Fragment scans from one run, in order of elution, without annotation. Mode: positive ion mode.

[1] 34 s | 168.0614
89.0567 / 323, 107.0685 / 76, 124.0513 / 46, 151.0946 / 1000, 168.0640 / 136

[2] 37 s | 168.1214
84.9586 / 149, 89.0585 / 260, 102.9714 / 40, 113.0326 / 40, 126.9471 / 54, 133.0735 / 42, 143.9960 / 50, 151.0946 / 1000, 156.0239 / 57, 162.0115 / 46

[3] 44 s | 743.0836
122.0546 / 408, 276.0500 / 44, 297.0462 / 42, 312.9356 / 75, 394.9676 / 55, 398.7191 / 60, 413.1263 / 44, 416.9778 / 57, 434.0868 / 44, 460.0906 / 51, 484.3995 / 71, 530.9230 / 49, 559.0797 / 51, 595.8727 / 57, 597.0916 / 49, 616.9914 / 88, 623.0197 / 66, 644.0134 / 1000, 645.0093 / 168

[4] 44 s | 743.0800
122.0547 / 416, 123.0585 / 98, 243.1067 / 81, 348.9995 / 51, 349.8943 / 90, 380.8501 / 76, 392.9571 / 53, 419.9318 / 101, 434.1110 / 48, 434.9792 / 76, 466.0255 / 93, 493.0748 / 62, 500.0322 / 59, 519.9977 / 76, 561.1501 / 73, 574.1889 / 45, 580.9667 / 73, 622.0409 / 56, 624.9946 / 65, 642.5627 / 70, 643.5994 / 107, 644.0104 / 1000, 644.9618 / 67, 645.0073 / 208, 645.9163 / 48, 741.2609 / 73

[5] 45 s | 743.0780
122.0558 / 257, 133.0491 / 60, 228.9122 / 55, 253.0203 / 49, 347.4276 / 75, 405.9554 / 44, 408.4370 / 55, 412.8935 / 57, 442.4895 / 81, 457.9126 / 62, 459.1469 / 65, 480.9931 / 62, 489.9197 / 60, 497.1896 / 101, 505.5163 / 60, 522.4226 / 83, 581.9210 / 62, 596.9224 / 55, 641.6194 / 49, 644.0076 / 1000, 645.0110 / 122, 671.7220 / 57, 724.0674 / 52

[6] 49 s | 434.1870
120.0418 / 93, 141.1073 / 58, 146.0255 / 116, 148.0732 / 64, 160.0637 / 81, 169.0898 / 116, 173.0381 / 102, 177.1543 / 67, 185.9539 / 84, 194.1107 / 67, 201.0777 / 142, 226.0159 / 78, 235.0413 / 81, 246.1250 / 73, 275.0579 / 93, 276.0800 / 113, 280.2165 / 116, 304.1193 / 110, 336.2157 / 76, 338.0138 / 78, 362.0864 / 64, 374.1656 / 166, 391.8633 / 61, 392.1682 / 166, 395.1845 / 61, 405.0111 / 67, 432.2530 / 87, 434.1919 / 1000

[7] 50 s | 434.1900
120.0784 / 48, 151.0842 / 52, 157.1551 / 82, 167.9274 / 41, 169.0956 / 270, 174.0795 / 54, 201.0767 / 56, 207.0632 / 50, 222.1068 / 43, 256.8828 / 48, 266.1049 / 86, 269.0050 / 67, 272.1388 / 54, 291.1843 / 69, 291.9991 / 54, 304.1070 / 69, 317.0230 / 41, 328.1122 / 56, 333.1526 / 41, 346.0519 / 39, 363.1235 / 39, 368.2150 / 41, 374.1698 / 50, 394.8129 / 45, 415.0868 / 41, 416.1707 / 145, 418.1707 / 39, 434.1888 / 1000

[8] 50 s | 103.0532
102.0857 / 150, 102.1311 / 68, 103.0263 / 42, 103.0523 / 1000, 103.0837 / 40

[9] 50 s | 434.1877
112.0332 / 63, 125.9862 / 68, 143.0249 / 43, 146.0306 / 70, 158.1272 / 43, 159.0579 / 35, 161.0313 / 44, 169.0885 / 59, 175.0079 / 43, 201.0677 / 83, 203.8698 / 39, 241.1881 / 52, 254.1305 / 70, 257.1968 / 39, 286.9298 / 63, 289.1150 / 70, 289.1619 / 41, 295.1948 / 37, 304.0987 / 39, 306.1362 / 39, 313.1923 / 37, 346.8134 / 48, 350.2267 / 39, 379.3737 / 43, 381.1628 / 39, 382.0976 / 79, 397.0551 / 65, 434.1871 / 1000

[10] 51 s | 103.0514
95.0464 / 71, 100.0729 / 46, 103.0528 / 1000

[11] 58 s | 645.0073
200.8929 / 395, 224.1303 / 237, 226.9278 / 250, 242.9184 / 263, 313.0715 / 395, 353.2490 / 632, 392.0237 / 289, 454.9569 / 316, 493.8983 / 316, 496.4059 / 289, 519.7798 / 263, 556.7983 / 395, 557.0049 / 211, 575.0270 / 316, 631.9520 / 382, 645.0085 / 1000

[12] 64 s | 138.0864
97.9930 / 93, 119.0519 / 170, 126.0444 / 99, 138.0894 / 1000

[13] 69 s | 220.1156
90.0550 / 747, 90.9758 / 80, 91.0551 / 101, 116.0318 / 94, 184.0264 / 62, 184.0954 / 410, 195.9401 / 90, 202.1065 / 569, 202.1361 / 118, 217.0962 / 66, 220.1146 / 1000

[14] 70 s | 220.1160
87.0424 / 109, 90.0529 / 191, 103.0745 / 37, 116.0308 / 37, 116.9325 / 55, 124.0742 / 45, 158.1149 / 32, 184.0924 / 154, 202.1040 / 147, 215.9524 / 36, 217.0453 / 37, 220.1165 / 1000

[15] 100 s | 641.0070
129.0472 / 432, 149.0234 / 659, 328.8220 / 636, 361.0933 / 409, 377.3051 / 818, 406.0487 / 591, 445.0399 / 1000, 477.7063 / 455, 500.1353 / 841, 532.3262 / 909, 558.9037 / 636, 564.7911 / 523, 576.9169 / 432, 582.0331 / 795, 582.8926 / 659, 583.8563 / 455, 588.9263 / 523, 600.7405 / 523, 602.0085 / 977, 636.1658 / 523

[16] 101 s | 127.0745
81.0677 / 339, 84.9578 / 171, 99.0414 / 81, 102.9673 / 68, 109.0637 / 190, 116.9714 / 77, 127.0756 / 1000

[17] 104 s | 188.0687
118.0665 / 261, 118.9397 / 87, 128.1012 / 78, 130.9715 / 87, 142.0300 / 144, 144.0772 / 102, 145.9304 / 66, 146.0572 / 78, 147.0619 / 72, 163.9393 / 126, 164.9332 / 48, 164.9780 / 72, 170.0632 / 96, 181.9476 / 66, 188.0700 / 1000

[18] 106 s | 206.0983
131.0680 / 41, 143.0715 / 53, 144.0792 / 74, 146.0591 / 496, 159.0880 / 91, 188.0700 / 1000, 189.0731 / 209

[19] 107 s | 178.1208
118.9192 / 85, 119.0481 / 184, 135.9134 / 71, 135.9640 / 65, 153.9497 / 62, 178.1230 / 1000

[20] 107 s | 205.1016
118.0626 / 112, 132.0800 / 56, 143.0726 / 61, 144.0781 / 49, 146.0577 / 248, 159.0900 / 95, 170.0558 / 68, 188.0692 / 1000, 189.0732 / 100

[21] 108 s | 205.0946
143.0692 / 55, 144.0788 / 54, 146.0584 / 154, 147.0623 / 43, 159.0896 / 53, 188.0693 / 1000, 189.0723 / 56, 205.0950 / 101

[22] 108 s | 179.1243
91.0536 / 326, 93.9731 / 393, 119.0446 / 652, 120.9804 / 225, 179.1252 / 1000

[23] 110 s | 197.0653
86.0951 / 55, 95.0844 / 53, 111.0538 / 55, 135.1199 / 73, 136.1240 / 58, 140.0437 / 375, 141.0456 / 111, 151.0396 / 83, 152.0439 / 65, 155.0522 / 58, 171.0276 / 71, 172.9621 / 88, 179.0526 / 40, 179.0745 / 81, 184.9042 / 60, 197.0647 / 1000

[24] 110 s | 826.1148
119.0663 / 65, 161.0576 / 75, 188.0689 / 428, 205.1009 / 198, 206.1026 / 81, 266.9196 / 65, 267.9375 / 81, 277.1062 / 127, 299.9283 / 78, 309.9517 / 97, 389.1832 / 65, 395.9656 / 68, 473.1604 / 91, 488.9189 / 71, 527.3632 / 114, 539.9844 / 71, 549.0061 / 71, 550.4817 / 136, 551.0887 / 88, 565.0027 / 71, 621.9355 / 84, 622.0259 / 1000, 623.0291 / 97, 634.6276 / 88, 634.8707 / 91, 711.0499 / 94, 714.2491 / 81, 746.8801 / 75

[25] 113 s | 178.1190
84.9578 / 102, 119.0459 / 131, 137.0690 / 44, 149.0123 / 48, 160.0142 / 68, 167.9782 / 58, 172.9224 / 77, 178.1208 / 1000

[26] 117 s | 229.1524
86.0952 / 249, 87.0999 / 53, 113.0584 / 45, 116.0699 / 1000, 117.9950 / 45, 146.9587 / 51, 154.9802 / 84, 157.0987 / 61, 182.1192 / 67, 186.9364 / 47, 186.9589 / 51, 190.0868 / 51, 191.8449 / 63, 193.9480 / 82, 199.0992 / 57, 204.9614 / 177, 211.0234 / 43, 211.1291 / 63, 229.1530 / 745

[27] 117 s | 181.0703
124.0490 / 490, 133.1300 / 99, 140.9956 / 106, 141.9576 / 55, 159.9453 / 58, 179.0381 / 72, 181.0726 / 1000

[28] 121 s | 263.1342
117.0564 / 90, 133.1025 / 71, 134.0905 / 122, 155.0713 / 61, 161.0583 / 103, 164.9109 / 61, 170.0062 / 61, 170.0347 / 51, 174.0238 / 103, 175.0310 / 170, 186.0861 / 84, 198.0901 / 90, 199.0474 / 93, 202.9990 / 58, 228.1414 / 55, 240.8751 / 80, 243.9626 / 68, 246.9825 / 84, 256.9510 / 103, 261.1290 / 1000, 263.1362 / 325

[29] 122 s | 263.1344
130.0870 / 57, 132.1019 / 42, 133.0616 / 42, 135.0888 / 47, 160.0840 / 47, 173.0860 / 41, 190.9926 / 41, 215.0525 / 44, 261.1302 / 1000, 263.1332 / 271

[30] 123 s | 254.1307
77.0618 / 51, 87.0405 / 40, 89.0587 / 218, 91.0610 / 48, 103.0370 / 189, 119.0689 / 94, 131.0694 / 51, 133.0834 / 299, 134.0907 / 66, 177.1121 / 108, 195.1230 / 48, 207.1191 / 103, 225.1251 / 45, 235.1124 / 133, 238.0542 / 49, 239.1456 / 1000

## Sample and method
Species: Homo sapiens
Mass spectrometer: maXis impact HD
Sample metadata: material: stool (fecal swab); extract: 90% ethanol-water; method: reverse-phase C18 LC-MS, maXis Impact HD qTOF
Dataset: American Gut Phase 1 - Metabolomics
